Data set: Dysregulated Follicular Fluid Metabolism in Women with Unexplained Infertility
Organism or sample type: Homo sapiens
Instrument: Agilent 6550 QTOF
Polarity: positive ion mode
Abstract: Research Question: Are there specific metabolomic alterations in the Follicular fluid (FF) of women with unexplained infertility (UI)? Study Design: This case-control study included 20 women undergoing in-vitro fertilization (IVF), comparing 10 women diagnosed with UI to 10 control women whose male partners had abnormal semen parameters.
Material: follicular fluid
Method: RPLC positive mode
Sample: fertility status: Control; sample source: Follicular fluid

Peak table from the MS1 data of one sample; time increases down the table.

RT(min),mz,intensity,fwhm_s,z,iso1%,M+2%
16.59,446.251,2.5e3,52,-,-,-
16.59,618.279,2.5e3,17,-,-,-
16.59,468.298,2.5e3,24,-,-,-
16.59,240.178,2.5e3,111,-,-,-
16.59,209.151,2.4e3,49,-,-,-
16.59,313.270,2.4e3,92,-,-,-
16.59,406.239,2.4e3,25,-,-,-
16.59,258.016,2.3e3,20,-,-,-
16.59,177.125,2.3e3,31,-,-,-
16.59,555.211,2.2e3,83,-,-,-
16.59,438.372,2.1e3,36,-,-,-
16.59,355.330,2.1e3,24,-,-,-
16.59,385.082,2.1e3,26,-,-,-
16.59,674.348,2.0e3,16,-,-,-
16.67,369.379,1.3e4,172,1,30,-
16.67,356.239,1.0e4,165,1,26,-
16.67,311.183,8.6e3,165,-,-,-
16.67,251.125,8.3e3,263,-,-,-
16.67,336.322,5.7e3,232,-,-,-
16.67,121.028,5.4e3,264,-,-,-
16.67,302.302,5.3e3,282,-,-,-
16.67,358.327,4.5e3,212,-,-,-
16.67,381.380,4.4e3,226,-,-,-
16.67,246.240,4.4e3,281,-,-,-
16.67,205.084,4.3e3,266,-,-,-
16.67,182.960,3.9e3,62,-,-,-
16.67,209.116,3.3e3,243,-,-,-
16.67,232.073,2.9e3,276,-,-,-
16.67,303.303,2.8e3,16,-,-,-
16.67,250.084,2.8e3,218,-,-,-
16.67,411.427,2.6e3,32,-,-,-
16.67,293.171,2.5e3,66,-,-,-
16.67,399.390,2.4e3,25,-,-,-
16.67,223.131,2.3e3,39,-,-,-
16.67,400.276,2.3e3,17,-,-,-
16.67,340.243,2.3e3,28,-,-,-
16.67,237.110,2.0e3,31,-,-,-
16.67,242.208,1.9e3,34,-,-,-
16.72,609.275,1.6e4,266,1,33,-
16.72,355.364,6.4e3,208,-,-,-
